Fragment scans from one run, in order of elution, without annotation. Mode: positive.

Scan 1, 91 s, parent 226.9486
over 70%: 158.9634 | 10 to 30%: 138.0533,139.0510,174.1272 | up to 10%: 126.0921,153.0851,95.0847,139.0653,183.1120,111.1025,140.0355,154.0836,198.1254,108.9874,146.1166,184.1685,155.0568,109.9925

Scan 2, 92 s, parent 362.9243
over 70%: 158.9642 | 10 to 30%: 226.9514,156.0022 | up to 10%: 177.9853,360.0173,225.9894

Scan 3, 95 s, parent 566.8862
over 70%: 226.9517 | 30 to 70%: 158.9642,156.0025 | 10 to 30%: 291.9789,177.9850,223.9898 | up to 10%: 245.9727,362.9248,313.9589,236.0328,227.9536,381.9433,157.0064,175.0327,430.9153,164.9203,294.9387

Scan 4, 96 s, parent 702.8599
over 70%: 226.9514 | 30 to 70%: 158.9644,156.0023,291.9779 | 10 to 30%: 236.0332,177.9851,381.9497,362.9288,449.9359,245.9739,313.9585,495.9385,427.9520,311.0051,207.0616,273.1195 | up to 10%: 218.0759,175.0327

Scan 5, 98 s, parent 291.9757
over 70%: 156.0038 | 30 to 70%: 230.1380,136.0600,158.9637,112.0139,104.0513,139.0381 | 10 to 30%: 105.0690,212.1279,103.0526,120.0805,170.1374,150.0854,205.1257,102.0519,152.1055,161.0676,214.0541

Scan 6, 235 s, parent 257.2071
over 70%: 114.0905 | 30 to 70%: 142.0855,213.1596 | 10 to 30%: 188.1754,185.1656 | up to 10%: 134.9558,115.0936,208.1328,120.0794,128.1059,194.1374,171.1483,150.1299,254.1375,214.1606,132.1028,178.9456,112.0854

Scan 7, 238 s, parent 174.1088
over 70%: 129.0695,128.1057,128.0610 | 30 to 70%: 115.0533,132.1008,101.0006,117.0686,98.0957 | 10 to 30%: 133.0637,116.0583,129.1099,105.0685,98.9842,155.0583,118.0738,108.0785,97.9910,141.0653

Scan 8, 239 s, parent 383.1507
over 70%: 136.9730 | 10 to 30%: 211.1449,338.0264,191.9758,120.0806,129.1019,212.0606,214.9878,130.0487,141.9702,230.9615,169.1312,128.1069,130.0889,132.1003,154.9840,155.0879,160.0769

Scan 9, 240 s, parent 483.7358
over 70%: 183.1487,136.0744 | 30 to 70%: 110.0704,233.1289,261.1234,290.0720 | 10 to 30%: 230.0704,211.1437,212.0612,129.1021,120.0798,285.1177,402.2055,116.0694,368.6603,449.2627,279.1334,376.1881

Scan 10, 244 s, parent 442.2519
over 70%: 385.7112 | 30 to 70%: 386.2142,120.0797,333.2211,129.1016,133.0613 | 10 to 30%: 201.1210,197.1040,244.1654,377.2024,197.1279,128.1074,185.0934,329.1595,287.0189,147.1113,134.0254,214.1287

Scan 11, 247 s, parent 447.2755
over 70%: 333.2208,201.1235 | 30 to 70%: 333.7229,447.2774,169.1338 | 10 to 30%: 244.1659,229.1184,129.1017,226.1551,197.1282,202.1273 | up to 10%: 334.2246,371.1798,227.1571,156.1010,284.1625,141.1006,269.1145

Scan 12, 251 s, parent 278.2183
over 70%: 114.0903 | 30 to 70%: 230.1974,142.0859,213.1629,185.1648 | 10 to 30%: 120.0797 | up to 10%: 231.2009,131.1279,100.0746,115.0940,188.1748,143.0895,278.2211,186.1672,214.1674,171.1495,240.1814,172.1447

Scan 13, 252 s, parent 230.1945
over 70%: 101.0223 | 30 to 70%: 100.0366,181.0970 | 10 to 30%: 120.0792,131.0473,97.9899,101.0581,103.0515,114.1019,171.1461,116.0484,124.0438,98.0588,126.0529,135.0938,156.0778,98.9799,125.0253

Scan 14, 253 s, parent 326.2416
over 70%: 129.1023,120.0802 | 30 to 70%: 152.9456,116.0683 | 10 to 30%: 134.9578,195.1144,193.0499,136.0736,148.0756,103.0527,211.1421,226.1548,97.9913,112.0765,215.1384,114.1026,133.0313,134.0282

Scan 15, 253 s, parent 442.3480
over 70%: 230.1386 | 30 to 70%: 357.1821,114.0900,442.3492,405.2010,164.1081 | 10 to 30%: 120.0804,142.0869,196.1333,212.1293,279.1704,231.1408,358.1838,387.1907,423.2152,96.0427,406.2044,128.1045

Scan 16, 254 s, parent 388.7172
over 70%: 332.1774 | 30 to 70%: 332.6791 | 10 to 30%: 183.1491,133.0855,371.2275,388.7201,196.0947,211.1449 | up to 10%: 213.0733,136.0748,177.1121,214.9889,136.9742,278.2212,308.9766,333.1779,273.1197,197.1291

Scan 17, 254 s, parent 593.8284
over 70%: 585.3177,585.8195 | 30 to 70%: 593.8316,563.3215,227.1386 | 10 to 30%: 563.8238,586.3210,298.1759 | up to 10%: 564.3254,586.8210,199.1436,133.0613,554.3139,554.8102,472.2523,576.8110,299.1787,436.7355

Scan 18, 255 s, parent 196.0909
over 70%: 107.0481,120.0797 | 30 to 70%: 103.0533 | 10 to 30%: 106.0636,148.0747,154.0730,107.0722 | up to 10%: 135.0432,124.1108,98.0593,121.0847,149.1059,169.1353,116.9655,128.9998,165.0698,98.9759,153.0645

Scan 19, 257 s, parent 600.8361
over 70%: 592.3251 | 30 to 70%: 592.8271,600.8384,570.3303 | 10 to 30%: 227.1392,570.8322,593.3286,298.1760 | up to 10%: 571.3336,593.8295,199.1442,561.8233,561.3251,133.0600,228.1423,479.2593,583.8145,548.3184

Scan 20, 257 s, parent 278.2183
over 70%: 114.0905 | 30 to 70%: 142.0863,230.1974 | 10 to 30%: 213.1618,185.1646,115.0939 | up to 10%: 131.1287,231.2006,100.0743,188.1754,220.0882,120.0800,143.0890,171.1501,214.1636,172.1445,141.1135,278.2186

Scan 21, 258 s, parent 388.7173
over 70%: 332.1769 | 30 to 70%: 332.6788 | 10 to 30%: 388.7196,183.1494,136.9736,211.1446,333.1804 | up to 10%: 136.0752,129.1007,303.1473,115.0841,134.0258,214.9868,176.9898,265.0424,196.0947,273.1177,286.2042

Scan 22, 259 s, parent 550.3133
over 70%: 541.8019 | 30 to 70%: 542.3028,519.8075 | 10 to 30%: 550.3164,245.1133,227.1391,520.3085,542.8027,298.1783,197.1281,362.1678,543.3023 | up to 10%: 428.7367,533.2924,520.8076,511.2944,133.0591,264.1072

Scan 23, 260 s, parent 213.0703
over 70%: 211.1434,164.0704 | 30 to 70%: 114.0898 | 10 to 30%: 98.0587,138.1255,213.0727,173.0379,183.1500,165.0734,122.0940,120.0806 | up to 10%: 154.0728,210.0220,137.0473,209.0593,129.0488,195.0583,155.1513

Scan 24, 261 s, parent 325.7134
over 70%: 129.1015,226.1547 | 30 to 70%: 269.1734,169.1336 | 10 to 30%: 116.0695,244.1649,197.1283,227.1577,120.0796 | up to 10%: 130.1043,104.0513,325.7157,170.1366,183.1496,211.1434,270.1776,152.9473,133.0307

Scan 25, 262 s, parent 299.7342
over 70%: 114.0903 | 30 to 70%: 142.0853 | 10 to 30%: 131.0488,105.0676,115.0933,213.1602 | up to 10%: 105.0320,103.0527,120.0795,130.0639,160.1442,166.0978,158.0604,170.0607,136.0735,149.9799,188.0721,96.0429

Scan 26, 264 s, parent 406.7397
over 70%: 169.1338 | 30 to 70%: 197.1266,341.1962,116.0704,152.9465 | 10 to 30%: 136.0740,304.1660,129.1013,211.1423,134.0262,352.1876,110.0691,235.1084,243.1358,225.1239,120.0797,210.1183,332.1891

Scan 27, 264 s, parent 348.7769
over 70%: 114.0907 | 30 to 70%: 142.0857,129.1010,120.0799,185.1646,136.0762,213.1598,110.0688 | 10 to 30%: 130.0641,171.1497,119.0450,129.0687,136.9748,95.0596,98.0584,107.0479,132.0800,131.0475

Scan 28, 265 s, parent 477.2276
over 70%: 477.2306 | 10 to 30%: 120.0793,372.2387,159.0912,230.1399,136.0733 | up to 10%: 444.2133,129.1018,251.1448,205.0962,173.0920,156.0805,110.0573,127.0856,301.1550,104.0491,112.0829,276.1313

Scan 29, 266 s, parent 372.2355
over 70%: 372.2377 | 10 to 30%: 279.1977 | up to 10%: 279.7002,159.0911,188.0706,205.0976,115.0848,256.1976,112.0853,126.1015,130.0646,239.1861,284.2078,230.1636,215.0849,342.7122,301.2343,104.0529

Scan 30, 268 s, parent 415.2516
over 70%: 133.0850 | 30 to 70%: 149.0240 | 10 to 30%: 120.0800,177.1116,129.1012,110.0692 | up to 10%: 138.0683,136.0730,116.0691,147.1121,169.1313,104.0510,183.1497,112.0863,121.0838,125.0559,134.0894,201.1217

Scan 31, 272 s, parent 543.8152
over 70%: 535.3047 | 30 to 70%: 535.8057,513.3102 | 10 to 30%: 227.1392,543.8175,513.8110,536.3062,298.1757 | up to 10%: 514.3115,199.1439,491.2947,536.8097,504.3067,422.2368,187.1078,499.3127,215.1389,228.1424

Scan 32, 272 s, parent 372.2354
over 70%: 372.2378 | 30 to 70%: 279.1978 | up to 10%: 188.0704,279.6994,159.0923,126.1017,112.0857,223.1577,205.0975,173.0421,104.0517,131.0483,318.7014,287.2195,129.1013,215.0838,215.1388,270.1927

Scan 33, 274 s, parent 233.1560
over 70%: 103.0526,120.0794,151.0390 | 30 to 70%: 115.0521,146.0598,217.0844 | 10 to 30%: 147.0768,98.0934,132.0459,155.0371,171.0831,173.0451,145.0941,122.0661,129.0132,146.9738,162.0329,129.0665

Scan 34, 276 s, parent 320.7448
over 70%: 114.0904 | 30 to 70%: 142.0857 | 10 to 30%: 315.2507,185.1647 | up to 10%: 134.9548,213.1605,115.0923,185.1319,120.0811,143.0881,298.2244,202.1650,114.0549,316.2539,134.0249,230.1980,131.1272,100.0743

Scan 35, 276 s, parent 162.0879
over 70%: 103.0532 | 30 to 70%: 120.0801 | up to 10%: 97.9683,123.0029,118.0615,144.0750,135.1040,115.0531,121.0840,117.0704,125.0038,128.0480,126.9684,132.0811,143.0722,98.9742,113.9625,105.0442

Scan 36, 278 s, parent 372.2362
over 70%: 372.2375 | 30 to 70%: 279.1983 | up to 10%: 279.6988,188.0705,363.7236,159.0918,214.1432,342.7142,223.1566,112.0855,364.2263,205.0972,270.1926,271.1867,225.1721,173.0420,183.1480,253.1647

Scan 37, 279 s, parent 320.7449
over 70%: 114.0903 | 30 to 70%: 142.0856,157.1338 | 10 to 30%: 298.2137,185.1299,213.1642,230.1973,185.1648,315.2484,120.0797,171.1490 | up to 10%: 307.1653,176.9673,134.9548,143.0885,227.1748,162.9750,299.2163

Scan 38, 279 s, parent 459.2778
over 70%: 133.0853 | 10 to 30%: 177.1125,129.1011 | up to 10%: 116.0698,128.1063,183.1120,120.0800,134.0878,459.2778,114.0894,141.1029,182.1293,128.0681,200.1381,169.1340,210.1257,232.0968,220.0966

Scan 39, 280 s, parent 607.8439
over 70%: 599.3328,599.8362,379.2451 | 30 to 70%: 577.8372,379.7460,425.3090,600.3313,312.2244,577.3392,241.1538 | 10 to 30%: 312.1925,607.8445,211.1433,229.1575,213.1222,577.3737,143.1149,510.7704

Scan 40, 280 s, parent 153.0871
over 70%: 103.0540 | 30 to 70%: 124.9894,128.0627 | 10 to 30%: 143.0017,131.0493,116.9741,109.0104,96.9946,105.0451,136.0310,118.0702,99.0531,108.9582,120.0428,106.0704,116.0626,104.0583,115.0048

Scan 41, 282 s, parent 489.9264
over 70%: 379.2455 | 30 to 70%: 379.7470 | 10 to 30%: 229.1547,398.2183,380.2484 | up to 10%: 473.2598,177.1118,488.1953,405.6958,136.0737,286.2040,299.0741,472.5274,487.1743,406.1991,487.2540,435.2292,245.1321

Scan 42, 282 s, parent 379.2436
over 70%: 379.2455 | 10 to 30%: 286.2057 | up to 10%: 286.7071,188.0704,159.0917,126.1017,230.1647,205.0968,349.7220,112.0858,256.2130,370.7323,284.2080,239.1868,287.2081,253.1658,263.2025,115.0855

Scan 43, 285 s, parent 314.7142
over 70%: 114.0902,142.0855 | 30 to 70%: 213.1597 | 10 to 30%: 188.1756,185.1647 | up to 10%: 301.2596,196.1329,115.0936,150.1292,220.1680,143.0889,171.1492,214.1629,227.1754,100.0744,189.1785

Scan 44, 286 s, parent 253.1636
over 70%: 188.0706,130.0644,237.8309 | 30 to 70%: 159.0917,221.1594,112.0859,126.1019,238.1654,170.0602,146.0596,188.1507 | 10 to 30%: 115.0855,132.0801,239.1864,253.1662,189.0736,205.0973 | up to 10%: 154.0972

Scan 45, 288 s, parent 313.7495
over 70%: 142.0855,114.0903 | 30 to 70%: 213.1596 | 10 to 30%: 188.1753,185.1647,313.7518,301.2595 | up to 10%: 220.1679,196.1332,143.0889,214.1630,171.1490,150.1290,115.0936,227.1751,189.1784,186.1682,100.0744

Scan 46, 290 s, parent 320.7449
over 70%: 114.0904 | 30 to 70%: 142.0856,185.1282,298.2118 | 10 to 30%: 157.1327,230.1977,320.7480 | up to 10%: 213.1675,299.2156,185.1632,143.0884,186.1310,131.1274,152.9468,115.0934,102.0533,162.9749,245.1276

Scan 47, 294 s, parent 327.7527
over 70%: 171.1490 | 30 to 70%: 114.0904,142.0856,312.2280,199.1440 | 10 to 30%: 230.1973,213.1676,185.1647 | up to 10%: 172.1520,313.2315,131.1281,188.1759,143.0891,200.1474,115.0933,231.2001,229.1875,294.2286

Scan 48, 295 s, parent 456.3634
over 70%: 114.0905,456.3650,142.0858 | 30 to 70%: 343.2819,334.7639 | 10 to 30%: 344.2828,182.0494,335.2639,266.1053,326.2459,143.0895 | up to 10%: 115.0943,230.1988,185.1650,213.1638,229.1003,404.7606,335.7647

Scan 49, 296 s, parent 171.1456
over 70%: 128.0607 | 30 to 70%: 129.0687,117.0691,155.0587 | 10 to 30%: 97.0312,99.9975,145.0660,127.0535,101.9967,115.0526,157.0746,109.0640,119.0014,131.0204,147.0895,144.0939,103.0565,134.9598

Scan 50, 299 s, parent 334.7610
over 70%: 114.0902,142.0855 | 30 to 70%: 213.1604,326.2450,185.1646 | 10 to 30%: 230.1974,334.7628 | up to 10%: 327.2482,115.0937,143.0889,214.1638,131.1283,100.0744,186.1678,188.1754,196.1335,227.1760

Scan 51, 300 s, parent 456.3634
over 70%: 114.0903,456.3645,142.0854 | 30 to 70%: 343.2802,334.7607 | 10 to 30%: 185.1651,213.1598,335.2640,326.2451 | up to 10%: 187.0176,230.1996,100.0732,115.0947,344.2830,152.0674,343.3351,96.0798,244.0534

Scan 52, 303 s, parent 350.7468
over 70%: 114.0903 | 30 to 70%: 142.0856,213.1604,185.1642 | 10 to 30%: 326.2435,118.0681,343.2822,350.7505,262.1692,245.1348 | up to 10%: 120.0795,104.0515,217.1375,162.9828,327.2474,100.0748,230.1966,143.0897

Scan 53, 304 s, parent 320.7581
over 70%: 142.0856,114.0903 | 30 to 70%: 100.1108,213.1594,318.1652 | 10 to 30%: 227.1755,185.1648,320.7597,128.1059,188.1757,156.1016,318.6673,202.1919 | up to 10%: 196.1342,143.0876,115.0939,315.2752,152.9461

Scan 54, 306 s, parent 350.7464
over 70%: 118.0674,114.0904 | 30 to 70%: 142.0854,343.2820,217.1365 | 10 to 30%: 245.1321,213.1627,230.1970,350.7494,326.2458,185.1641 | up to 10%: 344.2829,174.0579,143.0887,169.1335,119.0696,218.1392,327.2499

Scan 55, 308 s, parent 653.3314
over 70%: 653.3348 | 10 to 30%: 133.0853 | up to 10%: 177.1118,229.1539,292.1588,221.1378,632.3448,651.3347,126.0548,169.1324,113.0563,335.7684,427.2585,344.1793,457.2853,458.7039,117.0921,146.0631

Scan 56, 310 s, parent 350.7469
over 70%: 118.0675 | 30 to 70%: 343.2817,114.0904 | 10 to 30%: 217.1369,142.0855,350.7492,213.1614,173.0426 | up to 10%: 344.2830,326.2451,245.1321,230.1977,119.0701,185.1655,120.0632,218.1394,131.1285,115.0935

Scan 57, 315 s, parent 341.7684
over 70%: 100.1107 | 30 to 70%: 114.0903,142.0855 | 10 to 30%: 340.2599,213.1607,185.1646,128.1062,341.7706,227.1757,156.1015,326.2467 | up to 10%: 230.1974,199.1803,101.1140,131.1285,143.0887,115.0936,214.1642

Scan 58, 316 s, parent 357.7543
over 70%: 100.1107 | 30 to 70%: 114.0901,142.0854,133.0853,118.0674,128.1062,122.0641 | 10 to 30%: 99.0424,185.1645,213.1594,111.0428,144.0770,166.0909,343.2816,156.1011,199.1812,100.0504,340.2606

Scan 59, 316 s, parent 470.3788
over 70%: 470.3788 | 30 to 70%: 142.0865,114.0917,341.7715 | 10 to 30%: 357.2961,136.0616,166.0870,100.1089,146.0591,130.0646,343.2801,263.1407,221.0876,360.1902,313.1227,345.1079,371.2227,468.2616

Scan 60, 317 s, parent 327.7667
over 70%: 100.1105 | 30 to 70%: 142.0850,114.0902 | 10 to 30%: 156.1008,128.1064,202.1911,227.1758,213.1599,185.1642,327.7669,188.1754 | up to 10%: 326.2412,210.1495,152.9461,224.0380,171.1489,129.0693,199.1812

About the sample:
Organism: Photorhabdus or Xenorhabdus
Mass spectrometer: impact
Study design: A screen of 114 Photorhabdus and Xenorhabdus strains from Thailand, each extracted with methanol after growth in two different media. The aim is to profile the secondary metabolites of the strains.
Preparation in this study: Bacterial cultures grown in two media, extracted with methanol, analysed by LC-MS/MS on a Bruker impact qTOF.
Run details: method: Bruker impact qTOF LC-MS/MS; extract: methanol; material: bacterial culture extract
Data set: PhotoXeno Thai screen
Tags: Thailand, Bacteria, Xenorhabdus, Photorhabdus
